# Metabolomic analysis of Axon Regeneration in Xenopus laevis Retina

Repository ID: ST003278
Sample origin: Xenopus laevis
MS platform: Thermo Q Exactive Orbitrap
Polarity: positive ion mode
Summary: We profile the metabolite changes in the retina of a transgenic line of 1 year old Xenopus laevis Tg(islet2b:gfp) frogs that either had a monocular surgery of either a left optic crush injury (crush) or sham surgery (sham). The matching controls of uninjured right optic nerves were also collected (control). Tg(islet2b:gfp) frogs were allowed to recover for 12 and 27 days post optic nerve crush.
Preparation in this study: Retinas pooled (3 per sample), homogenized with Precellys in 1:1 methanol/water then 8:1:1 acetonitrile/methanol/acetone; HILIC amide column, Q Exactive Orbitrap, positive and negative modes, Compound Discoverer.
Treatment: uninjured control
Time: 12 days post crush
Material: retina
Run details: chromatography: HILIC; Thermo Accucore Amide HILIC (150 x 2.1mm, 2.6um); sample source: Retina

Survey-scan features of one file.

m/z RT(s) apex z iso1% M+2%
284.330 565 1.9e5 1 20 -
79.990 565 1.7e5 1 3 9
86.097 565 1.5e5 1 4 -
104.107 568 5.1e5 - - -
113.107 568 2.7e5 - - -
74.097 583 1.4e5 - - -
105.043 587 2.6e5 - - -
104.107 587 2.5e5 - - -
104.107 588 3.5e5 - - -
113.107 588 1.4e5 - - -
105.043 591 8.3e5 1 4 -
113.107 596 1.6e5 - - -
104.107 601 4.6e5 1 5 -
102.092 601 1.4e5 - - -
113.107 605 1.8e5 1 14 -
284.330 606 1.6e5 1 21 -
102.092 610 2.4e5 1 5 -
83.061 610 1.6e5 1 4 -
105.043 619 6.3e5 1 4 -
284.330 625 2.2e5 1 17 -
74.097 625 2.1e5 - - -
273.166 625 1.5e5 1 13 -
102.092 629 2.5e5 1 4 -
83.061 629 1.3e5 1 4 -
104.107 632 1.4e5 - - -
113.107 641 5.9e5 1 6 -
83.061 641 2.7e5 - - -
284.331 641 2.0e5 1 21 3
111.092 641 1.5e5 1 7 -
273.167 641 1.3e5 1 15 -
104.107 645 1.5e6 1 6 -
86.097 645 1.7e5 - - -
105.043 646 6.1e5 - - -
284.331 664 1.9e5 1 20 -
273.167 664 1.6e5 1 13 -
102.092 670 4.4e5 1 5 -
83.061 670 2.6e5 - - -
284.331 670 1.6e5 1 18 -
86.097 670 1.4e5 - - -
111.092 670 1.3e5 1 5 -
284.331 678 1.8e5 1 18 -
273.167 678 1.3e5 1 12 -
105.043 687 1.4e5 - - -
113.107 691 8.1e5 1 7 -
83.061 691 3.9e5 1 4 -
284.331 691 2.8e5 1 20 -
111.092 691 2.1e5 1 5 -
86.097 691 2.0e5 - - -
97.076 691 1.3e5 1 6 -
104.107 694 2.5e5 - - -
102.092 697 2.4e5 - - -
144.982 698 2.7e5 - - -
105.043 699 3.9e5 - - -
74.097 705 6.0e5 - - -
105.042 705 3.4e5 - - -
102.092 707 1.6e6 1 6 -
284.331 707 8.4e5 - - -
83.061 707 7.7e5 1 4 -
273.167 707 4.8e5 1 13 -
279.093 707 4.2e5 1 19 2
313.198 707 2.4e5 1 17 -
255.156 707 2.1e5 1 13 -
217.104 707 2.1e5 1 7 -
337.146 707 2.0e5 1 23 -
125.107 707 1.8e5 1 7 -
352.182 707 1.6e5 1 22 -
208.039 707 1.6e5 - - -
196.206 707 1.5e5 1 11 -
331.208 707 1.4e5 1 16 -
324.150 707 1.4e5 1 24 -
83.061 709 8.8e5 1 4 -
86.097 709 7.0e5 1 5 -
111.092 709 4.3e5 1 6 -
79.990 709 3.7e5 - - -
97.076 709 2.6e5 1 5 -
95.061 709 1.8e5 - - -
102.128 709 1.5e5 1 7 -
74.072 709 1.4e5 - - -
88.113 709 1.3e5 - - -
74.097 714 3.2e5 - - -
113.107 719 3.7e5 - - -
74.097 721 1.3e6 - - -
105.043 721 6.3e5 1 4 -
86.097 721 3.0e5 1 5 -
273.167 721 2.6e5 1 12 -
83.061 721 2.0e5 1 4 -
144.982 724 2.4e5 - - -
102.092 726 1.0e6 1 5 -
284.330 726 7.4e5 1 19 2
86.097 726 5.8e5 - - -
83.061 726 4.9e5 1 4 -
273.167 726 2.3e5 1 11 -
79.990 726 1.9e5 - - -
95.061 726 1.5e5 - - -
88.113 726 1.3e5 1 7 -
74.097 727 1.3e6 1 11 -
74.097 735 5.7e5 - - -
105.111 738 5.4e5 1 4 -
88.113 738 4.3e5 1 5 -
102.128 738 2.9e5 1 6 -
111.092 738 2.8e5 1 7 -
97.076 738 2.1e5 1 5 -
217.104 738 1.9e5 1 9 -
74.072 738 1.7e5 - - -
95.061 738 1.7e5 - - -
313.198 738 1.7e5 1 16 -
255.156 738 1.7e5 1 12 -
106.046 738 1.3e5 - - -
284.331 739 1.6e6 1 20 2
83.061 739 6.3e5 1 4 -
273.167 739 4.0e5 1 13 -
279.093 739 3.8e5 1 20 2
332.330 739 2.3e5 1 24 3
298.310 739 2.0e5 1 22 -
304.299 739 1.8e5 1 25 3
144.982 739 1.7e5 - - -
256.299 739 1.6e5 1 18 -
282.315 739 1.6e5 1 21 6
324.151 739 1.6e5 1 25 -
263.088 739 1.5e5 1 15 5
337.146 739 1.5e5 1 23 -
102.092 740 1.4e6 1 10 -
79.990 740 3.1e5 - - -
352.182 740 2.7e5 1 26 -
105.043 745 7.4e5 - - -
113.107 745 3.4e5 1 6 -
105.111 745 1.4e5 - - -
88.113 745 1.4e5 - - -
74.097 746 9.8e5 1 4 -
86.097 749 7.9e5 - - -
102.092 750 1.1e6 - - -
102.092 752 7.1e5 - - -
86.097 753 7.2e5 - - -
113.107 753 5.3e5 - - -
83.061 753 3.3e5 - - -
88.113 757 1.6e6 1 7 -
279.093 757 1.3e6 1 18 1
273.167 757 9.9e5 1 14 -
102.128 757 9.7e5 1 6 -
352.182 757 9.4e5 1 24 -
332.330 757 9.3e5 1 21 3
298.310 757 7.4e5 1 19 2
324.151 757 7.0e5 1 20 -
282.315 757 6.8e5 1 19 6
304.299 757 6.7e5 1 23 -
256.299 757 6.0e5 1 18 -
263.088 757 5.6e5 1 15 5
111.092 757 5.4e5 1 8 -
144.982 757 5.2e5 1 3 40
79.990 757 4.9e5 - - -
217.104 757 4.5e5 - - -
146.117 757 4.4e5 1 10 -
95.061 757 4.0e5 - - -
353.145 757 3.9e5 1 26 6
313.198 757 3.8e5 1 15 -
337.146 757 3.7e5 1 21 -
97.076 757 3.6e5 - - -
300.326 757 3.6e5 1 21 -
203.175 757 3.5e5 1 10 -
215.125 757 3.4e5 1 13 -
87.100 757 3.1e5 - - -
255.156 757 2.9e5 1 13 -
196.206 757 2.9e5 1 13 -
100.112 757 2.8e5 1 7 -
331.208 757 2.7e5 1 17 -
277.114 757 2.5e5 1 18 -
119.118 757 2.5e5 - - -
118.123 757 2.4e5 - - -
182.190 757 2.4e5 1 8 -
125.107 757 2.3e5 - - -
360.362 757 2.1e5 1 26 -
308.243 757 2.0e5 1 16 -
261.130 757 2.0e5 1 9 -
123.079 757 1.8e5 - - -
250.201 757 1.8e5 1 13 -
114.128 757 1.7e5 - - -
130.159 757 1.7e5 1 9 -
90.092 757 1.7e5 - - -
240.180 757 1.6e5 1 9 -
222.170 757 1.6e5 1 10 -
85.077 757 1.6e5 - - -
132.102 757 1.5e5 - - -
305.156 757 1.5e5 1 9 -
114.111 757 1.5e5 - - -
116.107 757 1.4e5 - - -
167.154 757 1.4e5 1 3 9
106.087 757 1.4e5 - - -
296.243 757 1.4e5 1 21 -
346.310 757 1.3e5 1 22 -
296.294 757 1.3e5 1 24 -
83.061 758 1.4e6 1 6 -
87.092 759 1.8e5 - - -
74.097 761 8.0e5 - - -
88.113 765 1.5e6 1 7 -
105.111 765 1.5e6 1 4 -
273.167 765 1.4e6 1 13 -
79.990 765 1.0e6 - - -
102.128 765 8.3e5 1 6 -
256.299 765 6.1e5 1 19 -
217.104 765 5.6e5 1 8 -
